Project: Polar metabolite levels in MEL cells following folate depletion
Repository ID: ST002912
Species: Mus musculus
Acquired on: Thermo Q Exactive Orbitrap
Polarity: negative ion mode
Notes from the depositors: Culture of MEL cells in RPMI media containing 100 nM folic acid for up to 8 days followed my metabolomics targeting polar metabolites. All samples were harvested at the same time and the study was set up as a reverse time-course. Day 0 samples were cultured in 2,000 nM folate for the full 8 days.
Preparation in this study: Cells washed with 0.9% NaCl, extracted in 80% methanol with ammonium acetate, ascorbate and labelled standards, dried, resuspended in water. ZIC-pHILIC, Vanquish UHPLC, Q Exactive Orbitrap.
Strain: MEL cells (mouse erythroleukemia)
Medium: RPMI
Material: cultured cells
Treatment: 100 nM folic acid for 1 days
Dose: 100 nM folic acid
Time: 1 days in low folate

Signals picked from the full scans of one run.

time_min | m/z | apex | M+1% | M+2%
10.06 | 171.007 | 6.3e5 | - | -
10.10 | 229.012 | 6.0e5 | - | -
10.14 | 94.981 | 6.7e6 | - | -
10.14 | 426.024 | 6.4e6 | 9 | 4
10.14 | 375.039 | 2.9e6 | 13 | -
10.17 | 393.049 | 1.2e6 | - | -
10.17 | 513.089 | 7.9e5 | 17 | 5
10.17 | 99.009 | 7.3e5 | - | -
10.17 | 346.057 | 7.1e5 | - | -
10.17 | 487.102 | 5.6e5 | - | -
10.21 | 337.057 | 9.9e6 | 9 | 2
10.25 | 117.020 | 3.2e6 | - | -
10.25 | 128.036 | 3.1e6 | - | -
10.25 | 313.045 | 1.6e6 | 9 | -
10.29 | 94.981 | 7.2e6 | - | -
10.29 | 302.534 | 5.2e6 | 5 | -
10.29 | 294.050 | 1.5e6 | 7 | -
10.29 | 218.031 | 6.1e5 | - | -
10.33 | 606.076 | 1.6e7 | 20 | 5
10.33 | 117.020 | 5.7e6 | 4 | -
10.33 | 345.024 | 5.2e6 | 11 | 2
10.33 | 613.144 | 1.5e6 | 19 | 6
10.33 | 303.036 | 9.2e5 | 26 | -
10.36 | 168.991 | 4.9e6 | 3 | -
10.36 | 338.990 | 7.7e5 | - | -
10.40 | 258.039 | 2.8e6 | 5 | -
10.40 | 361.019 | 2.6e6 | 11 | -
10.40 | 87.009 | 2.1e6 | - | -
10.40 | 111.009 | 1.5e6 | - | -
10.40 | 379.030 | 6.0e5 | 9 | 10
10.44 | 367.053 | 1.9e7 | 13 | -
10.44 | 94.981 | 7.4e6 | - | -
10.44 | 385.064 | 4.2e6 | 14 | -
10.44 | 89.025 | 1.8e6 | 4 | -
10.44 | 165.041 | 9.6e5 | 5 | -
10.44 | 100.986 | 9.6e5 | - | -
10.44 | 84.009 | 7.9e5 | - | -
10.56 | 347.041 | 1.4e6 | 11 | -
10.56 | 239.017 | 7.7e5 | - | -
10.59 | 191.020 | 2.9e7 | 7 | 1
10.59 | 147.030 | 1.8e7 | 5 | 1
10.59 | 129.020 | 1.3e7 | 6 | 1
10.59 | 145.015 | 5.4e6 | 6 | 2
10.59 | 209.031 | 4.3e6 | 8 | 2
10.59 | 87.009 | 2.7e6 | - | -
10.59 | 101.025 | 2.4e6 | - | -
10.59 | 111.009 | 2.2e6 | 6 | -
10.59 | 247.031 | 5.8e5 | - | -
10.63 | 94.981 | 7.2e6 | - | -
10.63 | 383.048 | 2.2e6 | 13 | -
10.63 | 401.059 | 1.4e6 | 15 | -
10.67 | 229.012 | 1.2e6 | 5 | -
10.71 | 409.044 | 2.0e6 | 13 | -
10.71 | 391.034 | 2.0e6 | 14 | -
10.71 | 427.055 | 6.9e5 | 15 | -
10.75 | 407.029 | 7.9e5 | 13 | -
10.75 | 425.039 | 6.5e5 | 15 | -
10.75 | 103.004 | 6.5e5 | - | -
10.79 | 259.023 | 8.3e6 | 7 | 2
10.79 | 135.030 | 4.5e6 | - | -
10.79 | 357.001 | 9.9e5 | - | -
10.79 | 288.997 | 9.4e5 | 6 | -
10.83 | 194.947 | 2.0e6 | - | -
10.83 | 176.936 | 1.0e6 | - | -
10.83 | 111.009 | 1.0e6 | - | -
10.86 | 96.970 | 1.5e7 | - | -
10.86 | 333.060 | 3.4e6 | 10 | 2
10.86 | 168.991 | 1.6e6 | - | -
10.86 | 333.028 | 1.5e6 | 13 | -
10.86 | 351.039 | 1.3e6 | 11 | -
10.86 | 309.047 | 1.3e6 | 17 | -
10.90 | 133.015 | 1.4e8 | 5 | 1
10.90 | 115.004 | 1.0e7 | 5 | 1
10.90 | 275.022 | 5.5e6 | 9 | -
10.90 | 317.033 | 2.0e6 | 12 | -
10.90 | 274.026 | 1.3e6 | - | -
10.90 | 349.023 | 1.2e6 | 11 | -
10.94 | 89.025 | 1.4e6 | - | -
10.94 | 128.036 | 1.3e6 | - | -
10.94 | 133.009 | 9.5e5 | - | -
10.98 | 289.034 | 7.9e6 | 9 | 3
10.98 | 129.020 | 2.4e6 | - | -
11.02 | 179.057 | 4.8e6 | 6 | -
11.02 | 236.989 | 8.1e5 | - | -
11.06 | 625.938 | 9.0e5 | 27 | 15
11.09 | 505.990 | 6.6e7 | 11 | 3
11.09 | 527.959 | 2.3e7 | 23 | 14
11.09 | 263.476 | 1.8e7 | 23 | -
11.09 | 426.024 | 1.0e7 | 12 | 3
11.09 | 516.974 | 6.3e6 | 37 | -
11.09 | 285.050 | 2.6e6 | 8 | -
11.09 | 264.474 | 2.5e6 | 3 | -
11.09 | 78.959 | 1.9e6 | - | -
11.09 | 543.936 | 1.6e6 | 15 | 3
11.09 | 90.972 | 1.3e6 | - | -
11.09 | 528.460 | 1.1e6 | 28 | -
11.09 | 271.465 | 9.2e5 | - | -
11.09 | 252.491 | 8.7e5 | - | -
11.09 | 134.048 | 7.7e5 | - | -
11.09 | 545.969 | 7.0e5 | 21 | 14
